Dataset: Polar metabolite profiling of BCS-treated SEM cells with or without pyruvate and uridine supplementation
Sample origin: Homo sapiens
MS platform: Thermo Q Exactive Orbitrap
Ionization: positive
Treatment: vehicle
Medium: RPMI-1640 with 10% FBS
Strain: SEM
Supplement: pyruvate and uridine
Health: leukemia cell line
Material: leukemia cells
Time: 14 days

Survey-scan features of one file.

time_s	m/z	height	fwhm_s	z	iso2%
671	214.098	4.2e4	18	-	-
673	426.989	1.3e5	17	-	-
673	281.098	4.4e4	40	-	-
673	589.949	4.2e4	29	-	-
674	391.042	2.5e5	14	-	-
674	429.038	4.7e4	27	-	-
674	585.118	3.9e4	21	-	-
676	231.097	1.9e5	17	-	-
676	216.086	1.9e5	18	-	-
676	249.107	1.5e5	20	-	-
676	705.997	6.1e4	21	-	-
676	722.504	4.4e4	46	-	-
678	177.050	2.3e5	11	-	-
678	134.045	2.0e5	11	-	-
678	364.063	7.8e4	11	-	-
678	395.997	4.7e4	11	-	-
679	199.032	2.4e5	9	-	-
679	175.180	9.6e4	26	-	-
679	450.017	4.3e4	38	-	-
682	892.282	4.1e4	6	-	-
682	319.112	4.1e4	15	-	-
684	132.065	3.2e5	11	-	-
684	147.076	3.1e5	15	-	-
684	362.117	1.9e5	12	1	-
684	375.112	1.5e5	11	-	-
684	185.092	6.6e4	64	-	-
685	258.109	2.1e5	15	-	-
685	247.092	8.1e4	18	-	-
685	744.078	6.0e4	11	-	-
685	597.998	5.1e4	20	-	-
687	529.986	9.2e4	21	-	-
687	482.995	6.1e4	23	-	-
687	330.028	5.2e4	34	-	-
687	178.159	4.3e4	269	-	-
688	350.154	5.0e5	11	1	-
688	175.144	1.5e5	15	-	-
688	631.165	1.5e5	8	-	-
688	363.149	1.0e5	11	-	-
688	287.086	5.7e4	9	-	-
690	343.052	4.0e5	11	1	12
690	181.008	2.6e5	26	-	-
690	252.992	2.2e5	26	-	-
690	408.158	5.3e4	9	-	-
693	404.023	3.3e5	12	1	-
693	181.089	5.7e4	41	-	-
694	157.170	7.8e4	165	-	-
694	426.005	6.2e4	14	-	-
694	618.443	4.6e4	29	-	-
694	196.982	4.3e4	25	-	-
694	262.138	3.9e4	8	-	-
696	290.145	9.8e4	11	-	-
696	243.964	7.8e4	15	-	-
696	427.098	5.2e4	18	-	-
697	618.193	1.2e5	8	-	-
697	89.107	7.7e4	40	-	-
697	232.042	5.0e4	44	-	-
699	188.175	5.8e5	41	-	-
699	242.641	4.9e5	14	2	-
699	146.165	2.3e5	35	-	-
699	234.076	1.1e5	46	-	-
699	129.138	6.5e4	37	-	-
699	221.003	5.7e4	14	-	-
699	142.948	4.1e4	18	-	-
701	648.130	7.8e4	12	-	-
701	484.274	6.0e4	15	-	-
701	537.037	4.5e4	28	-	-
702	203.150	5.4e5	15	1	-
702	645.126	2.3e5	12	1	17
702	184.108	1.8e5	66	-	-
704	340.078	5.0e4	8	-	-
705	364.097	1.2e5	11	1	-
705	740.004	6.4e4	14	-	-
705	189.179	5.6e4	41	-	-
707	174.997	1.7e5	14	-	-
707	211.018	1.0e5	15	-	-
707	255.008	9.9e4	15	-	-
707	193.008	7.3e4	15	-	-
707	487.026	5.0e4	11	-	-
708	347.070	2.2e5	11	-	-
708	238.037	1.1e5	12	-	-
708	233.026	5.1e4	11	-	-
710	465.031	4.4e4	9	-	-
710	344.989	3.9e4	9	-	-
711	123.040	2.6e5	78	1	16
711	164.067	1.9e5	401	1	14
711	195.025	1.7e5	12	-	-
711	618.067	1.1e5	38	-	-
711	366.064	5.8e4	12	-	-
711	134.966	4.6e4	15	-	-
713	613.153	3.0e5	15	1	10
713	616.156	9.4e4	15	-	-
713	236.051	6.1e4	11	-	-
713	247.055	5.2e4	11	-	-
713	82.013	4.7e4	17	-	-
714	590.087	7.5e4	12	-	-
714	635.137	4.6e4	12	-	-
714	309.039	4.5e4	200	-	-
714	823.423	4.0e4	32	-	-
714	467.994	3.9e4	12	-	-
716	147.076	3.4e5	6	-	-
716	164.103	2.5e5	15	-	-
716	277.102	1.9e5	11	-	-
716	258.109	1.6e5	6	-	-
716	505.068	1.5e5	8	-	-
716	231.097	9.9e4	9	-	-
716	259.092	6.0e4	11	-	-
716	205.154	5.3e4	14	-	-
717	428.081	2.2e5	14	1	-
717	619.160	1.1e5	9	-	-
717	248.076	1.1e5	11	-	-
719	322.075	2.8e5	12	1	-
719	454.095	1.2e5	11	-	-
719	410.071	9.8e4	15	-	-
719	746.093	8.9e4	12	-	-
719	427.085	5.7e4	17	-	-
719	433.037	5.6e4	11	-	-
720	278.086	8.4e4	17	-	-
720	164.920	6.1e4	8	-	-
722	142.938	1.4e5	11	-	-
722	262.887	5.1e4	8	-	-
724	263.087	2.9e5	12	1	-
724	249.071	1.7e5	9	-	-
724	245.076	1.1e5	12	-	-
724	215.081	6.6e4	12	-	-
724	296.044	4.1e4	52	-	-
725	147.076	3.7e5	6	-	-
725	132.065	2.8e5	8	-	-
725	258.109	1.6e5	8	-	-
725	175.180	1.1e5	50	-	-
725	216.086	9.0e4	18	-	-
725	249.107	7.2e4	11	-	-
727	528.940	1.0e5	24	-	-
727	621.187	8.9e4	17	-	-
727	706.505	7.2e4	64	-	-
727	621.933	6.6e4	9	-	-
727	830.502	6.3e4	35	-	-
727	561.965	6.2e4	20	-	-
727	617.691	5.8e4	24	-	-
727	522.930	5.4e4	17	-	-
727	566.922	5.3e4	20	-	-
728	384.075	3.7e5	14	1	-
728	364.097	3.5e5	12	-	-
728	444.029	3.1e5	20	1	-
728	523.970	3.1e5	15	1	-
728	990.909	1.6e5	12	1	-
728	524.954	1.3e5	14	-	-
728	528.925	1.2e5	14	-	-
728	706.362	1.0e5	40	-	-
728	412.106	7.8e4	11	-	-
728	968.935	6.9e4	9	-	-
728	569.950	6.2e4	21	-	-
728	985.962	5.5e4	9	-	-
728	604.920	4.9e4	18	-	-
728	565.978	4.2e4	9	-	-
730	710.071	3.2e5	43	-	-
730	506.957	2.6e5	34	-	-
730	710.357	1.7e5	34	-	-
730	97.028	1.2e5	14	-	-
730	563.945	1.1e5	17	-	-
730	97.026	9.7e4	14	-	-
730	340.061	6.2e4	14	-	-
730	830.418	4.8e4	47	-	-
730	564.994	4.5e4	32	-	-
730	466.011	3.9e4	26	-	-
730	906.092	3.9e4	12	-	-
731	389.030	2.3e5	15	1	-
731	405.005	1.2e5	15	-	-
731	709.641	1.1e5	32	-	-
731	618.317	7.4e4	18	-	-
731	422.034	5.6e4	20	-	-
731	307.076	4.6e4	12	-	-
731	716.977	4.3e4	12	-	-
731	708.504	4.2e4	95	-	-
733	370.095	1.2e5	12	-	-
733	710.500	9.9e4	29	-	-
733	621.312	7.4e4	23	-	-
733	372.033	6.3e4	14	-	-
733	319.075	5.6e4	15	-	-
733	621.689	5.5e4	12	-	-
733	214.098	4.3e4	34	-	-
734	417.968	3.0e5	15	-	-
734	297.055	1.6e5	12	-	-
734	256.029	1.3e5	12	-	-
734	617.942	1.3e5	54	-	-
734	439.936	1.3e5	15	-	-
734	698.964	8.3e4	12	-	-
734	310.007	8.3e4	12	-	-
734	621.563	5.8e4	26	-	-
734	210.060	5.3e4	14	-	-
734	720.948	5.3e4	9	-	-
734	375.051	5.1e4	11	-	-
734	152.056	4.2e4	43	-	-
734	292.981	4.2e4	11	-	-
736	709.927	3.5e5	49	-	-
736	617.816	1.1e5	49	-	-
736	243.026	6.1e4	14	-	-
736	706.648	5.3e4	21	-	-
736	363.065	4.5e4	8	-	-
736	193.133	4.3e4	364	-	-
737	710.214	2.7e5	47	-	-
737	709.784	2.7e5	41	-	-
737	250.987	1.5e5	428	-	-
737	706.219	1.3e5	63	-	-
737	236.997	9.4e4	14	-	-
737	455.022	7.4e4	12	-	-
737	416.984	7.4e4	29	-	-
737	341.001	6.1e4	17	-	-
737	230.989	6.1e4	11	-	-
737	830.335	5.0e4	15	3	-
737	824.091	4.8e4	18	-	-
739	239.138	3.6e5	240	1	-
739	828.083	2.8e5	29	3	-
739	706.075	1.5e5	40	-	-
739	621.437	9.0e4	21	-	-
739	823.756	8.4e4	21	-	-
739	823.924	7.1e4	20	-	-
739	435.977	6.7e4	9	-	-
740	278.973	8.8e4	18	-	-
740	827.749	8.2e4	34	-	-
740	322.032	4.7e4	15	-	-
740	905.910	4.0e4	14	-	-
742	827.916	2.1e5	29	3	-
742	319.999	1.6e5	20	-	-
742	993.499	1.5e5	29	-	-
742	304.022	1.3e5	20	1	-
742	994.100	7.7e4	24	-	-
742	206.055	4.2e4	24	-	-
743	243.964	4.4e5	20	1	-
743	176.139	1.6e5	14	-	-
743	345.048	1.4e5	17	1	-
743	993.699	1.3e5	32	-	-
743	993.298	1.2e5	31	1	-
743	993.900	1.1e5	20	-	-
743	705.932	1.1e5	27	-	-
743	606.082	1.1e5	12	-	-
743	830.585	7.3e4	8	-	-
743	266.050	6.0e4	11	-	-
743	210.100	4.8e4	35	-	-
743	112.049	4.5e4	12	-	-
745	284.990	9.4e4	21	-	-
745	823.589	8.2e4	21	-	-
745	259.938	8.0e4	20	-	-
745	823.422	5.7e4	23	-	-
745	988.306	5.3e4	12	-	-
746	271.005	9.3e4	12	-	-
746	507.960	8.8e4	17	-	-
746	383.020	8.4e4	15	-	-
746	112.050	8.2e4	29	-	-
746	286.979	7.8e4	11	-	-
746	483.972	6.6e4	18	-	-
746	830.752	5.3e4	37	-	-
746	378.064	5.1e4	17	-	-
746	543.957	4.8e4	14	-	-
746	987.906	4.6e4	17	-	-
746	499.949	4.4e4	17	-	-
746	988.105	4.3e4	20	-	-
746	521.936	4.0e4	12	-	-
746	828.917	3.9e4	26	-	-
748	505.958	5.5e5	17	-	-
748	189.159	2.8e5	15	1	-
748	234.076	1.8e5	24	-	-
748	527.940	9.9e4	20	-	-
748	546.987	9.6e4	14	-	-
748	828.752	7.5e4	27	-	-
748	993.098	6.4e4	34	-	-
748	292.987	5.2e4	11	-	-
748	522.986	4.9e4	15	-	-
748	710.643	4.4e4	77	-	-
750	361.038	8.2e4	17	-	-
751	527.956	4.2e4	20	-	-
753	165.087	4.3e5	31	-	-
753	132.065	3.7e5	9	-	-
753	147.076	3.5e5	6	-	-
753	258.109	1.7e5	12	-	-
753	306.092	9.9e4	11	-	-
754	464.938	7.2e4	23	-	-
754	328.073	6.5e4	9	-	-
754	370.095	4.5e4	9	-	-
756	218.987	4.9e4	12	-	-
756	191.139	4.7e4	17	-	-
757	115.086	3.0e5	15	-	-
757	221.003	1.8e5	9	-	-
759	402.085	8.1e4	14	-	-
759	70.065	6.8e4	18	-	-
759	407.041	4.5e4	15	-	-
760	407.983	5.3e4	20	-	-
760	296.044	4.0e4	85	-	-
760	186.148	3.9e4	443	-	-
762	369.247	1.3e5	20	-	-
762	505.972	5.3e4	9	-	-
762	621.563	5.0e4	32	-	-
762	142.948	4.5e4	40	-	-
765	424.100	1.3e5	12	-	-
766	440.941	1.1e5	21	-	-
776	161.128	5.7e5	20	1	-
776	144.102	2.4e5	20	-	-
777	584.135	6.6e4	25	-	-
782	175.144	5.3e4	23	-	-
785	405.007	1.0e5	11	-	-
785	598.065	9.3e4	11	-	-
785	586.991	7.2e4	19	1	-
785	830.418	5.5e4	8	-	-
785	603.022	4.7e4	11	-	-
786	563.973	9.6e4	20	1	-
788	545.964	1.9e5	23	1	-
790	567.944	4.6e4	23	-	-
791	152.056	6.5e4	50	-	-
791	366.064	5.5e4	15	-	-
800	499.985	4.7e4	23	-	-
804	100.087	3.7e5	51	-	-
804	127.061	7.0e4	142	-	-
816	988.699	4.5e4	14	-	-
817	988.639	7.0e4	23	-	-
819	177.108	4.4e4	15	-	-
821	347.070	6.5e4	11	-	-
821	734.976	4.7e4	20	-	-
822	199.090	9.8e4	14	-	-
822	988.580	6.8e4	11	-	-
822	988.757	4.7e4	19	-	-
822	988.348	4.5e4	12	-	-
824	154.123	2.3e5	17	-	-
824	154.130	7.1e4	15	-	-
824	84.080	5.4e4	22	-	-
824	988.520	5.1e4	17	-	-
825	246.180	1.8e5	17	-	-
825	136.100	1.1e5	15	-	-
825	90.094	9.8e4	17	-	-
825	385.070	7.2e4	14	-	-
827	367.132	5.7e5	11	1	-
827	366.038	3.5e5	14	1	-
827	276.070	1.9e5	11	-	-
827	286.054	1.7e5	11	-	-
827	476.194	1.7e5	9	-	-
827	194.044	1.1e5	12	-	-
827	258.060	1.0e5	11	-	-
827	555.142	8.6e4	9	-	-
827	382.013	5.7e4	14	-	-
827	468.180	4.8e4	8	-	-
827	401.047	4.8e4	11	-	-
828	687.104	9.9e4	9	-	-
828	212.055	8.4e4	11	-	-
828	388.020	8.1e4	17	-	-
828	380.127	5.7e4	6	-	-
828	407.052	5.1e4	12	-	-
828	322.055	5.0e4	11	-	-
828	344.035	4.1e4	9	-	-
828	363.170	4.0e4	445	-	-
830	536.006	6.4e4	22	-	-
839	714.468	7.2e4	15	-	-
839	779.327	5.9e4	28	-	-
841	714.553	1.1e5	11	-	-
841	714.636	9.4e4	40	-	-
842	714.886	6.4e4	15	-	-
842	857.561	4.9e4	15	-	-
844	857.361	7.7e4	17	-	-
845	70.065	1.5e5	8	-	-
845	779.783	1.1e5	20	-	-
845	185.118	9.1e4	9	-	-
845	857.661	6.2e4	17	-	-
847	779.510	1.1e5	31	-	-
847	779.601	8.3e4	29	-	-
847	196.126	4.0e4	457	-	-
848	175.131	8.3e4	17	-	-
848	709.640	4.2e4	11	-	-
850	158.092	3.3e5	22	1	-
850	70.065	1.9e5	15	-	-
850	116.070	1.5e5	26	-	-
850	714.719	1.2e5	26	-	-
850	138.105	9.7e4	23	-	-
850	779.419	7.9e4	25	-	-
850	253.096	6.1e4	20	-	-
850	213.074	4.6e4	18	-	-
851	176.116	5.8e5	20	1	-
851	175.112	2.6e5	15	-	-
851	130.097	2.4e5	22	-	-
851	207.109	2.1e5	18	-	-
851	219.082	1.8e5	17	-	-
851	779.692	1.2e5	9	-	-
851	185.120	1.0e5	18	-	-
851	75.075	8.4e4	12	-	-
851	366.064	6.9e4	15	-	-
851	238.114	5.4e4	17	-	-
851	175.058	5.4e4	15	-	-
851	175.134	5.3e4	15	-	-
851	857.259	5.2e4	18	-	-
851	235.056	4.3e4	17	-	-
851	386.205	4.0e4	17	-	-
853	197.100	4.4e5	18	1	-
853	185.118	1.4e5	20	-	-
853	175.129	8.2e4	25	-	-
853	229.090	7.8e4	18	-	-
853	179.090	6.2e4	22	-	-
853	175.106	5.2e4	20	-	-
853	157.108	5.1e4	25	-	-
855	184.130	2.5e5	18	-	-
855	175.125	1.8e5	22	-	-
855	177.122	1.5e5	22	-	-
855	187.131	8.3e4	20	-	-
855	715.053	7.1e4	6	-	-
855	558.983	4.8e4	15	-	-
